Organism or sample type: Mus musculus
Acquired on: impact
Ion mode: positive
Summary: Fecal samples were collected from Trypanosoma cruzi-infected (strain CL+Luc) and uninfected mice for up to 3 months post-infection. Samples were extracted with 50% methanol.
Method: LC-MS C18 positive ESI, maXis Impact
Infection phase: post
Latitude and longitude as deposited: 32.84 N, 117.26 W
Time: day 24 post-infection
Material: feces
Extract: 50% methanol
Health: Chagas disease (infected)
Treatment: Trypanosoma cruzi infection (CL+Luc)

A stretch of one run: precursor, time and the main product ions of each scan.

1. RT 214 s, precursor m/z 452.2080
strong (>30%): 126.0955 239.1793 299.1858
medium (5-30%): 70.0697 86.1007 110.0755 120.0844 136.0801 144.1059 159.1159 180.1051 181.1112 188.0384 206.1184 211.1812 215.1272 240.1803 260.0584 267.1727 273.1691 300.1914 432.2540

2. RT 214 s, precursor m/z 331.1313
strong (>30%): 123.0486 149.0633 152.0749 161.0634
medium (5-30%): 121.0694 124.0792 150.0682 162.0697 165.0582 170.0848 175.0797 259.1220 280.0768 295.1008
weak (<5%): 81.0756 110.0755 120.0861 137.0620 225.0943 249.0970 252.0836 277.0867

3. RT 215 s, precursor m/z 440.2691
strong (>30%): 147.0481 204.1057 206.1209 294.2211
medium (5-30%): 72.0867 119.0537 148.0512 201.0588 203.1217 205.1088 205.1367 207.1247 256.0640 274.1946 275.1806 276.2104 277.1948 292.2054 295.2240 323.0943 422.1616 425.2491

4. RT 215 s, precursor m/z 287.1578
strong (>30%): 215.1288
medium (5-30%): 92.0551 107.0540 108.0504 110.0747 156.0158 158.0663
weak (<5%): 84.0840 95.0894 130.0720 133.1026 137.0622 145.1065 147.1197 159.0953 186.1048 213.1086 214.0968 216.1339 227.0725 285.1355 285.1608

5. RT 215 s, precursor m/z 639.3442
strong (>30%): 116.0750 263.1422 279.1372 293.1528 295.1683 313.1785 323.1632 331.1887 341.1732
medium (5-30%): 120.0850 218.1062 236.1168 251.1424 264.1456 265.1575 297.1479 349.2007 359.1836 440.2203 470.2299 555.2817 585.2944

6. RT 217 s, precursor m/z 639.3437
strong (>30%): 116.0747 263.1423 265.1574 279.1371 293.1525 295.1682 313.1785 323.1632 331.1897 341.1739
medium (5-30%): 120.0851 200.0951 218.1056 236.1163 251.1424 264.1452 269.1531 297.1475 359.1830 440.2199 470.2310 585.2928

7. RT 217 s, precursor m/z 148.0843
strong (>30%): 91.0587 103.0584 106.0695 130.0694
medium (5-30%): 94.0692 95.0536 105.0493 107.0738 117.0615 118.0686 119.0746 120.0848 131.0728
weak (<5%): 77.0420 79.0596 92.0620 104.0569 128.0531

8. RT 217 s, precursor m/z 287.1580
strong (>30%): 215.1292
medium (5-30%): 216.1321
weak (<5%): 84.0867 92.0547 105.0749 108.0501 133.1054 136.0844 147.1210 156.0115 157.0876 158.0642 285.1359

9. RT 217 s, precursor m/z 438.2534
strong (>30%): 147.0482 204.1056 292.2051
medium (5-30%): 119.0536 120.0850 129.1072 148.0522 201.0590 205.1082 206.1210 221.1321 275.1790 277.1949 293.2094 294.2183 323.0914 348.1267 363.2016 435.2236 436.2260
weak (<5%): 203.1216 229.1569

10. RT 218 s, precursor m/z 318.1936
strong (>30%): 132.0849 144.0845 159.0957
medium (5-30%): 110.0740 120.0854 130.0690 136.0653 142.0701 145.0903 146.0631 150.0957 158.1219 160.0783 160.1003 170.0633 228.0506 301.1577
weak (<5%): 131.0884 133.0911 135.1196 149.0641 204.1293

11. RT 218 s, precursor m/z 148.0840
strong (>30%): 103.0586 106.0695 130.0695
medium (5-30%): 77.0443 79.0599 91.0589 94.0695 95.0542 104.0584 105.0485 107.0734 118.0698 120.0852 131.0710
weak (<5%): 92.0617 93.0601 105.0738 117.0619 119.0760 128.0534

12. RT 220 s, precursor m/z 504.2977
strong (>30%): 72.0868 86.1014 159.0948 173.1323 183.1155 188.0742 201.1270 205.1006 236.1318 304.1684 485.2647 502.2910
medium (5-30%): 110.0760 120.0850 136.0798 137.0627 206.1035 215.1415 245.1874 282.1828 305.1714 307.2041

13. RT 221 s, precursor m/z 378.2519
strong (>30%): 86.1011 120.0851 185.1681
medium (5-30%): 70.0710 72.0866 84.0851 105.0753 110.0758 126.0264 145.1037 147.1198 166.0905 172.1181 176.1109 187.1476 213.1651 217.1399 221.1306 279.1741 303.1469 304.1482 375.1718

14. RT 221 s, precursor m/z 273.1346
strong (>30%): 162.0585
medium (5-30%): 84.0859 91.0596 95.0919 109.1046 110.0755 129.0757 134.0632 156.0811 163.0605 170.0628 173.1367 184.0788 231.1141

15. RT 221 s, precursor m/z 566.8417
strong (>30%): 172.1191 217.1404
medium (5-30%): 86.1009 104.0569 129.1066 143.1225 147.1166 171.1158 215.1436 216.1010 218.1483 245.1347 269.1275 287.1378 302.1559 331.2367 370.1753 388.1858 432.2831
weak (<5%): 169.1364 219.1377 484.3031

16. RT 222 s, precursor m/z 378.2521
strong (>30%): 86.1016 120.0850
medium (5-30%): 70.0704 110.0753 121.0877 126.0262 130.0899 131.0879 147.1218 166.0894 176.1122 185.1674 187.1483 217.1393 229.1587 233.1652 263.1433 279.1743 303.1427 304.1458 314.1054 376.1729

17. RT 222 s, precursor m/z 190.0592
strong (>30%): 116.0537 144.0488 162.0585
medium (5-30%): 89.0434 145.0522 163.0621
weak (<5%): 117.0557

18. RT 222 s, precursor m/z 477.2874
strong (>30%): 116.0748 120.0848 187.1477 215.1423 263.1422
medium (5-30%): 86.1011 188.1503 264.1457 354.2305
weak (<5%): 101.0754 121.0876 126.0261 142.1275 143.1239 147.1204 175.1158 193.1253 216.1453 362.2100

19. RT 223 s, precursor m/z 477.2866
strong (>30%): 116.0748 120.0849 187.1479
medium (5-30%): 86.1010 188.1509 215.1425 263.1420 354.2289
weak (<5%): 101.0752 117.0776 121.0880 126.0257 142.1266 143.1219 147.1214 175.1154 193.1263 216.1450 264.1458

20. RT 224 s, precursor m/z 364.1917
strong (>30%): 193.1618 221.1564
medium (5-30%): 79.0577 95.0911 105.0734 109.1068 113.0631 120.0859 123.0860 125.0619 126.0249 127.1153 131.0887 145.1070 155.1108 161.1373 175.1532 177.1305 180.1050 197.1550 239.1687 248.0950

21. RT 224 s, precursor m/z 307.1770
strong (>30%): 136.0795 138.0943 162.0584 164.0748
medium (5-30%): 83.0916 84.0864 95.0891 110.0750 116.0736 119.0875 122.0640 124.0802 126.0976 131.0916 137.0815 152.0739 163.0629 165.0779 166.0904 180.1044 228.0502 229.0563

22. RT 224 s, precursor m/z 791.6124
strong (>30%): 72.0861 136.0805 173.1320 216.1389 221.0954 245.1312 249.0895 273.1259 332.1268 350.1365 431.1933 485.2107 502.1939 615.3212 683.3129 700.3378
medium (5-30%): 120.0845 129.1064 199.1116 201.1276 400.1978 455.2269

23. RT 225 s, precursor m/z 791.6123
strong (>30%): 87.0597 136.0797 173.1327 216.1379 221.0951 245.1318 249.0902 273.1251 303.1730 332.1266 333.1301 350.1363 485.2110 502.1943 615.3215 683.3096 700.3414
medium (5-30%): 72.0862 120.0856 129.1063 180.1050 431.1948

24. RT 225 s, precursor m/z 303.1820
strong (>30%): 180.1059
medium (5-30%): 84.0865 110.0745 120.0854 121.0933 124.0800 138.0954 162.0591 181.1087
weak (<5%): 95.0910 96.0854 105.0742 106.0736 110.1019 119.0882 125.0856 130.0682 143.0880 145.1023 146.0642 157.1030 195.1213

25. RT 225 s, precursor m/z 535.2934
strong (>30%): 116.0750 120.0848 132.0695 245.1528 263.1420 273.1467
medium (5-30%): 86.1017 110.0746 112.0801 130.0896 133.0721 136.0781 159.0941 180.1059 225.1626 243.1724 246.1567 253.1574 264.1436 357.1363 375.1444 533.2617

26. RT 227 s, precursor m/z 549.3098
strong (>30%): 116.0746 146.0853 259.1679 263.1419 287.1632
medium (5-30%): 86.1010 100.0796 120.0847 147.0879 239.1783 260.1708 264.1464 267.1728 288.1656 434.2305
weak (<5%): 126.0960 144.1054 159.0946 213.1635 240.1803 241.1582 269.1526

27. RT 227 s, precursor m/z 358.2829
strong (>30%): 86.1014 199.1839
medium (5-30%): 84.0864 91.0591 96.0479 105.0741 110.0739 119.0895 120.0832 130.0893 132.1076 133.1058 137.0642 147.1211 149.1013 204.0661 227.1788 245.1896
weak (<5%): 95.0903 109.1044 123.0836 131.0872

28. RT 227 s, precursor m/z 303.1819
strong (>30%): 180.1060
medium (5-30%): 79.0577 91.0573 93.0758 95.0560 120.0848 121.0922 124.0803 131.0891 133.0694 138.0945 145.1055 147.0836 147.1197 162.0583 163.1162 181.1069 191.1107 229.1368 257.1336 258.1145 286.0439

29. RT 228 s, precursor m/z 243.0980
strong (>30%): 172.0906 198.0700 216.0800
medium (5-30%): 103.0589 118.0696 130.0693 145.0797 157.0695 170.0746 173.0935 199.0722 200.0852 217.0835
weak (<5%): 171.0773 182.0754 190.1010 197.0842

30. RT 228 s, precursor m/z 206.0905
strong (>30%): 128.0535 146.0640
medium (5-30%): 132.0484 147.0665
weak (<5%): 118.0690 129.0542

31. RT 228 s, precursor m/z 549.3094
strong (>30%): 146.0851 259.1684 263.1421 287.1630
medium (5-30%): 86.1006 100.0804 116.0748 120.0848 147.0886 239.1778 260.1713 264.1459 288.1663
weak (<5%): 156.0711 213.1633 241.1585 267.1723 269.1534 414.2379 434.2328

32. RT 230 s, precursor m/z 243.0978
strong (>30%): 172.0909 198.0697 216.0801
medium (5-30%): 130.0691 145.0798 170.0751 173.0934 199.0724 200.0853 217.0818
weak (<5%): 103.0588 116.0548 118.0688 157.0687 171.0769 190.1004 197.0849 225.0813

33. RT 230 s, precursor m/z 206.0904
strong (>30%): 128.0535 146.0640
medium (5-30%): 132.0482 147.0687
weak (<5%): 107.0559 118.0688 129.0508 162.0599

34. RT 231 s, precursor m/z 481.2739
strong (>30%): 85.0333 126.0264 231.1622 356.2454
medium (5-30%): 86.1013 110.0768 120.0854 144.1066 149.1365 156.0807 167.1467 180.1056 181.1362 213.1517 225.1633 269.1780 297.1732 302.1458 315.1829 320.1549 355.2621 357.2489

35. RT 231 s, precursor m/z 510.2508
strong (>30%): 215.1292 260.0597 273.1711 331.2120 357.2277
medium (5-30%): 120.0845 148.0077 157.9917 174.0241 184.0772 188.0375 261.0582 274.1739 286.0731 318.0997 328.1193 332.2141 358.2310 376.1434 394.1502 434.1840 435.1859

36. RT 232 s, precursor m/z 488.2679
strong (>30%): 180.0360 238.0778
medium (5-30%): 86.1018 108.0159 120.0865 126.0257 152.0412 166.0564 239.0822 240.0743 243.1367
weak (<5%): 84.0848 110.0756 147.1193 159.0956 198.0482 199.1846 206.1204 215.1424 242.1596 333.1475 485.3040

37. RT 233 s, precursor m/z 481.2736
strong (>30%): 85.0332 126.0259 231.1629 356.2465
medium (5-30%): 86.1015 110.0763 120.0856 137.0644 144.1051 149.1365 156.0813 166.0890 167.1465 173.1332 180.1052 187.1491 225.1641 269.1775 302.1451 320.1541 355.2616 357.2475

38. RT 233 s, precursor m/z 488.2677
strong (>30%): 238.0768
medium (5-30%): 86.1016 108.0162 110.0744 116.0757 120.0852 126.0266 145.0651 147.1210 152.0412 156.0800 159.0961 166.0564 177.0566 180.0357 197.1309 206.1197 215.1442 216.1243 239.0786 243.1385 486.3145

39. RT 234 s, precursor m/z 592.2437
strong (>30%): 209.1360 333.2238 351.2336 476.2481
medium (5-30%): 120.0846 126.0263 136.0799 199.1517 208.0667 210.1389 215.1453 227.1463 263.1455 315.2128 334.2282 343.1679 352.2369 458.2382 459.2420 477.2504 478.2484 494.2543

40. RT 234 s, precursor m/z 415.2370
strong (>30%): 107.0536 137.0637 220.1368 237.1632 250.1470 267.1736
medium (5-30%): 72.0862 138.0674 149.0637 159.0952 179.0740 221.1407 238.1651 251.1491 268.1771 413.2494
weak (<5%): 108.0567 120.0847 178.0921 249.1633 377.2815 395.2925

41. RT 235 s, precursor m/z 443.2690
strong (>30%): 206.1209 295.2045
medium (5-30%): 107.0536 130.1267 207.1239 277.1941 278.1783 296.2070
weak (<5%): 116.1118 149.0634 180.1040 279.1819

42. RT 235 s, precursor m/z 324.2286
strong (>30%): 105.0742 131.0895 133.1053 147.1199 149.1001 175.1157
medium (5-30%): 79.0594 86.1012 91.0597 93.0738 107.0538 107.0907 109.0698 119.0894 121.1053 129.0742 132.1059 147.0836 151.0799 151.1169 157.1044 193.1267

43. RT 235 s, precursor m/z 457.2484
strong (>30%): 126.0955 144.1061 206.1209 309.1833
medium (5-30%): 86.1012 107.0534 143.1224 207.1246 229.1580 291.1730 292.1580 310.1860
weak (<5%): 70.0706 98.0652 120.0849 125.1101 130.0912 134.0640 149.0639 180.1068 199.1834 293.1599

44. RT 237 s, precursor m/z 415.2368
strong (>30%): 107.0534 137.0633 167.0732 220.1360 237.1635 250.1465 267.1731 413.2523
medium (5-30%): 72.0866 86.1004 120.0845 138.0678 143.1222 159.0948 171.1158 221.1385 251.1504 271.1701 359.2733 360.2564 377.2792 395.2950

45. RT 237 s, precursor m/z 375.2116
strong (>30%): 303.1797
medium (5-30%): 135.1218 304.1839
weak (<5%): 81.0769 84.0862 107.0904 110.0754 120.0850 121.1056 131.0893 137.0629 149.1366 159.1191 195.1405 245.1388 305.1874

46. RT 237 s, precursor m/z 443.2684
strong (>30%): 137.0638 250.1471 267.1735
medium (5-30%): 179.0742 206.1212 251.1501 268.1770
weak (<5%): 72.0861 138.0675

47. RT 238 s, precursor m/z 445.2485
strong (>30%): 137.0637 250.1470 267.1733
medium (5-30%): 72.0861 138.0672 179.0739 251.1499 268.1764

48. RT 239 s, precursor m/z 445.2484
strong (>30%): 137.0637 250.1471 267.1735
medium (5-30%): 72.0862 138.0674 179.0741 251.1505 268.1765

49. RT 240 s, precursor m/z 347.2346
strong (>30%): 145.1058 157.1049 159.1206 161.1358 273.1705 311.2040 329.2153 345.1901
medium (5-30%): 105.0740 107.0898 119.0903 131.0903 133.1053 147.1205 171.1209 173.1347 203.1112 217.1274 228.0511 253.1978 254.2066 274.1733

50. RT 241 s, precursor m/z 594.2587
strong (>30%): 335.2397 460.2538 478.2642 479.2668
medium (5-30%): 126.0260 208.0671 227.1464 253.1616 317.2295 336.2429 352.1602 353.2495 354.2535 378.1758 461.2561 462.2544 480.2655
weak (<5%): 199.1512 229.1609 235.1518 318.2329 496.2746

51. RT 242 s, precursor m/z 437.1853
strong (>30%): 378.0998 420.1461
medium (5-30%): 349.0752 366.0988 379.1030 421.1497
weak (<5%): 72.0877 89.0649 167.0698 181.0542 206.1216 310.1340 316.0606 318.0581 323.0987 346.0686 348.0873 367.1037 380.1063 422.1537

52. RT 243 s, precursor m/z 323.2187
strong (>30%): 103.0798 131.0746
medium (5-30%): 59.0561 85.0703 91.0593 97.0690 105.0742 107.0522 107.0892 109.0709 121.1049 124.0795 130.0704 132.0792 133.1048 136.0788 137.0975 145.1074 147.1207 149.0990 160.0807 182.1218

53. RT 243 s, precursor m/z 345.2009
strong (>30%): 273.1701
medium (5-30%): 274.1736
weak (<5%): 130.0677 147.1212 275.1763

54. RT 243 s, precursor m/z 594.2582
strong (>30%): 337.2551 462.2693
medium (5-30%): 126.0262 199.1520 208.0669 209.1357 213.1670 227.1464 319.2450 335.2397 336.2432 338.2591 353.2496 460.2536 461.2575 463.2723 478.2640 479.2679 480.2780
weak (<5%): 227.1829 317.2284 352.1600

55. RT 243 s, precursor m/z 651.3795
strong (>30%): 229.1581 264.1262 282.1365 311.1784 339.1723 341.1886 359.1991 360.2021 369.1836 377.2092 387.1935 452.2590 482.2664 500.2760
medium (5-30%): 116.0753 212.1302 342.1911 388.1961 405.2036 552.2099 567.3224 597.3256

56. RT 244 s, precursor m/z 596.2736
strong (>30%): 337.2553 462.2690 463.2724
medium (5-30%): 126.0261 199.1515 208.0672 209.1363 213.1668 227.1461 319.2448 338.2583 464.2711 480.2794
weak (<5%): 159.1206 227.1828 229.1618 241.1982 320.2485 335.2386 352.1600 460.2546 478.2645

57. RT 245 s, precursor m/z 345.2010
strong (>30%): 273.1703
medium (5-30%): 274.1740

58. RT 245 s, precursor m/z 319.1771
strong (>30%): 148.0795 166.0903 194.0847
medium (5-30%): 106.0692 124.0800 131.0755 134.0639 135.0719 136.0807 149.0846 167.0932 176.0737 259.1472
weak (<5%): 93.0748 107.0788 120.0850 126.0954 132.0848 138.0964 150.0947 177.0800 195.0878

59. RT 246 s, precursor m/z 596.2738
strong (>30%): 337.2554 462.2693 463.2725
medium (5-30%): 126.0261 199.1515 208.0674 209.1357 213.1679 227.1463 319.2446 338.2587 464.2702 480.2791
weak (<5%): 159.1209 185.1363 211.1517 227.1829 228.1492 241.1982 320.2481 352.1599 481.2827

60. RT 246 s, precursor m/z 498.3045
strong (>30%): 126.0263 208.0670 227.1466 337.2552 462.2691
medium (5-30%): 145.1044 157.1051 159.1209 171.1201 185.1359 199.1505 209.1357 211.1516 213.1669 227.1838 229.1614 241.1980 319.2441 320.2474 338.2599 463.2714 464.2679

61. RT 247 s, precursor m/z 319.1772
strong (>30%): 148.0799 166.0906 194.0842
medium (5-30%): 93.0738 95.0536 103.0795 105.0745 107.0896 119.0908 131.0746 133.1068 134.0621 135.0690 136.0768 145.1055 149.0976 161.1362 176.0739 190.0879 195.0860 258.1131 259.1477

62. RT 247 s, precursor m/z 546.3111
strong (>30%): 238.0778
medium (5-30%): 108.0158 126.0263 152.0412 166.0571 180.0361 239.0803
weak (<5%): 156.0801 198.0462 240.0744 296.1192

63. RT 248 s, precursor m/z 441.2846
strong (>30%): 145.0315 177.0586
medium (5-30%): 126.0253 131.0754 137.0650 149.0642 178.0607 250.1457 267.1735
weak (<5%): 72.0854 103.0811 109.1041 117.0369 120.0865 132.0766 139.1163 147.0492 179.0714 183.1215 206.1228 237.1385 318.1720
